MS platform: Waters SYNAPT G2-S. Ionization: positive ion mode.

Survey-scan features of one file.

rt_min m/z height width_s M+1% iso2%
9.48 203.106 4.0e3 4 - -
9.48 853.469 3.6e3 6 54 15
9.48 869.443 3.5e3 6 54 20
9.48 277.179 2.8e3 4 - -
9.50 760.462 9.6e3 6 48 11
9.50 804.489 7.3e3 5 47 13
9.50 316.284 6.7e3 4 - -
9.50 809.444 6.2e3 5 47 -
9.50 313.234 6.1e3 5 19 -
9.50 825.417 5.2e3 5 48 20
9.50 743.435 2.7e3 6 46 -
9.52 399.250 3.9e4 4 18 -
9.52 421.232 3.6e4 4 18 -
9.52 437.206 2.2e4 4 19 -
9.52 716.436 1.3e4 7 43 11
9.52 721.392 1.2e4 7 41 12
9.52 177.091 1.0e4 4 15 -
9.52 765.418 8.9e3 6 40 12
9.52 161.096 7.2e3 5 - -
9.52 781.392 6.0e3 6 55 18
9.52 299.162 4.0e3 4 - -
9.52 195.101 3.7e3 4 - -
9.52 699.409 3.7e3 7 52 -
9.52 163.076 3.1e3 9 16 -
9.54 677.365 1.7e4 6 35 8
9.54 672.410 1.6e4 6 38 9
9.54 693.339 1.0e4 7 38 15
9.54 737.365 9.4e3 7 37 14
9.54 276.053 5.3e3 5 - -
9.54 405.260 5.0e3 5 - -
9.54 655.383 4.6e3 6 46 12
9.54 449.286 4.6e3 5 - -
9.54 251.163 4.1e3 5 - -
9.54 493.314 3.5e3 5 - -
9.54 361.234 2.6e3 4 - -
9.55 335.125 1.1e5 4 17 2
9.55 351.098 4.0e4 5 17 7
9.55 633.339 2.1e4 6 35 7
9.55 628.384 1.6e4 6 36 8
9.55 649.312 9.5e3 6 39 13
9.55 611.358 5.7e3 6 40 -
9.58 589.312 2.2e4 5 34 7
9.58 584.357 1.1e4 6 40 8
9.58 605.287 8.8e3 5 42 13
9.58 567.331 4.8e3 6 34 -
9.58 219.174 4.1e3 5 - -
9.60 545.286 8.6e3 6 34 -
9.60 501.260 6.8e3 6 28 -
9.60 540.331 6.4e3 6 36 -
9.60 561.260 6.3e3 6 35 -
9.60 473.208 4.3e3 5 31 -
9.60 272.258 4.3e3 3 - -
9.60 457.234 3.8e3 5 32 -
9.60 517.234 3.5e3 6 36 -
9.61 429.182 3.0e3 4 23 -
9.65 301.140 4.8e4 5 15 2
9.65 149.023 2.4e4 6 9 -
9.65 317.115 6.1e3 5 17 -
9.65 340.393 3.4e3 5 26 -
9.70 191.143 2.7e3 5 - -
9.73 252.159 5.4e3 5 - -
9.74 219.174 2.6e3 7 22 -
9.83 465.344 6.1e3 5 24 -
9.83 427.388 5.6e3 6 30 -
9.83 324.325 4.2e3 5 - -
9.83 722.503 3.1e3 6 43 -
9.83 228.231 3.0e3 6 - -
9.83 743.432 2.6e3 6 49 -
9.85 678.477 5.7e3 5 36 -
9.85 699.405 4.8e3 5 41 15
9.85 683.430 4.3e3 7 39 13
9.87 634.451 8.7e3 5 41 8
9.87 655.380 8.0e3 5 37 15
9.87 639.406 6.5e3 6 35 -
9.87 617.424 2.7e3 5 35 -
9.89 368.424 1.9e4 5 - -
9.89 590.426 1.5e4 5 31 -
9.89 611.354 1.3e4 5 33 12
9.89 595.381 1.1e4 5 38 8
9.89 529.372 5.9e3 6 31 -
9.89 573.399 4.5e3 5 30 -
9.91 551.355 1.6e4 6 28 6
9.91 546.399 1.6e4 6 30 6
9.91 567.328 1.4e4 6 30 12
9.92 507.329 1.7e4 5 29 5
9.92 463.302 9.5e3 4 22 -
9.92 523.301 8.9e3 5 28 11
9.92 502.373 8.2e3 5 31 -
9.92 419.275 7.4e3 5 20 -
9.92 485.346 4.6e3 5 31 -
9.92 479.276 4.6e3 5 25 -
9.92 414.429 3.5e3 4 30 -
9.92 435.249 2.9e3 5 24 -
9.94 375.250 3.0e3 5 - -
10.04 309.202 3.1e4 5 15 -
10.04 531.385 3.2e3 15 30 -
10.07 285.242 1.0e4 4 18 -
10.09 341.266 5.4e3 6 - -
10.11 297.239 1.0e4 7 19 -
10.17 280.263 6.2e3 5 22 -
10.17 556.441 3.9e3 5 - -
10.17 577.370 3.6e3 5 - -
10.18 512.414 7.3e3 5 - -
10.18 517.370 6.9e3 5 - -
10.18 533.345 5.6e3 5 - -
10.18 495.389 2.7e3 5 - -
10.18 356.297 2.7e3 54 32 -
10.20 429.318 1.3e4 5 22 -
10.20 473.345 1.1e4 4 26 -
10.20 251.046 8.0e3 4 - -
10.20 489.318 6.5e3 4 23 -
10.20 407.336 5.4e3 5 - -
10.20 468.389 5.1e3 4 - -
10.20 451.362 4.2e3 4 - -
10.20 445.292 4.2e3 5 - -
10.22 385.291 1.2e4 4 19 -
10.22 341.265 9.1e3 4 18 -
10.22 363.310 5.5e3 4 - -
10.22 401.266 4.2e3 4 - -
10.22 357.240 3.3e3 4 - -
10.27 545.402 4.2e3 10 36 -
10.29 299.258 3.4e3 5 - -
10.35 501.376 5.9e3 10 29 -
10.42 311.255 3.5e4 6 16 2
10.42 327.229 8.3e3 6 22 10
10.42 355.281 8.0e3 7 - -
10.42 371.255 4.1e3 6 26 -
10.42 457.349 3.4e3 14 34 -
10.48 640.587 9.1e3 5 37 -
10.49 256.263 5.4e3 5 - -
10.51 666.601 3.3e3 6 45 -
10.55 443.333 8.2e3 6 25 -
10.55 487.360 5.1e3 5 27 -
10.55 459.308 3.2e3 6 - -
10.55 421.351 3.2e3 4 - -
10.55 503.334 2.8e3 5 - -
10.56 399.307 6.7e3 5 26 -
10.56 377.326 2.9e3 5 - -
10.61 282.279 6.3e4 4 16 -
10.61 141.983 1.8e4 122 - -
10.61 113.963 1.2e4 63 5 -
10.61 270.279 8.2e3 5 - -
10.61 167.986 4.7e3 119 - -
10.61 265.252 3.6e3 6 - -
10.61 128.951 3.3e3 54 - -
10.64 115.964 1.7e4 106 - -
10.64 522.596 8.3e3 4 38 -
10.64 122.964 3.3e3 77 - -
10.67 668.618 1.3e4 4 40 -
10.69 118.968 5.5e3 112 - -
10.71 116.972 1.4e4 119 - -
10.71 100.957 6.7e3 111 - -
10.71 126.961 4.0e3 100 13 -
10.73 124.964 8.5e3 118 - -
10.73 117.959 6.4e3 104 - -
10.75 139.988 5.1e4 113 - -
10.75 165.991 1.2e4 109 - -
10.75 325.271 7.2e3 6 18 -
10.75 282.221 4.4e3 5 - -
10.75 163.990 3.0e3 63 - -
10.84 537.487 3.8e3 216 - -
10.86 550.627 5.5e4 5 35 6
10.90 144.982 4.8e3 222 - -
10.92 696.649 4.4e3 4 48 -
10.92 413.323 3.4e3 5 - -
11.00 841.724 3.0e3 69 - -
11.02 578.522 3.2e3 216 - -
11.10 395.220 5.6e3 5 22 36
11.10 549.487 5.5e3 218 - -
11.10 801.692 5.0e3 212 55 -
11.10 601.518 4.6e3 216 - -
11.10 354.194 4.1e3 5 - -
11.10 352.193 2.7e3 5 - -
11.11 577.518 7.6e3 218 - -
11.13 162.102 3.0e3 56 - -
11.15 161.096 1.5e4 6 - -
11.15 249.185 1.1e4 6 14 -
11.15 377.208 6.0e3 5 24 -
11.15 133.065 3.3e3 6 - -
11.15 176.119 2.8e3 7 - -
11.21 523.471 6.0e3 219 - -
11.23 746.459 5.2e3 5 84 -
11.23 743.982 4.9e3 5 78 -
11.23 735.993 4.4e3 5 62 -
11.23 754.446 4.3e3 5 84 -
11.23 733.517 3.2e3 5 81 -
11.24 724.446 9.4e3 5 74 -
11.24 721.969 8.5e3 5 70 -
11.24 713.980 7.4e3 5 69 -
11.24 732.433 7.4e3 5 84 -
11.24 711.504 6.2e3 5 74 -
11.24 716.457 4.5e3 5 59 -
11.26 699.955 1.2e4 5 73 -
11.26 310.310 4.4e3 5 - -
11.28 702.433 1.4e4 5 73 -
11.28 710.420 1.1e4 5 69 -
11.28 691.966 1.0e4 5 82 -
11.28 689.492 8.6e3 5 68 -
11.28 694.445 5.7e3 5 80 -
11.30 680.420 1.7e4 6 69 -
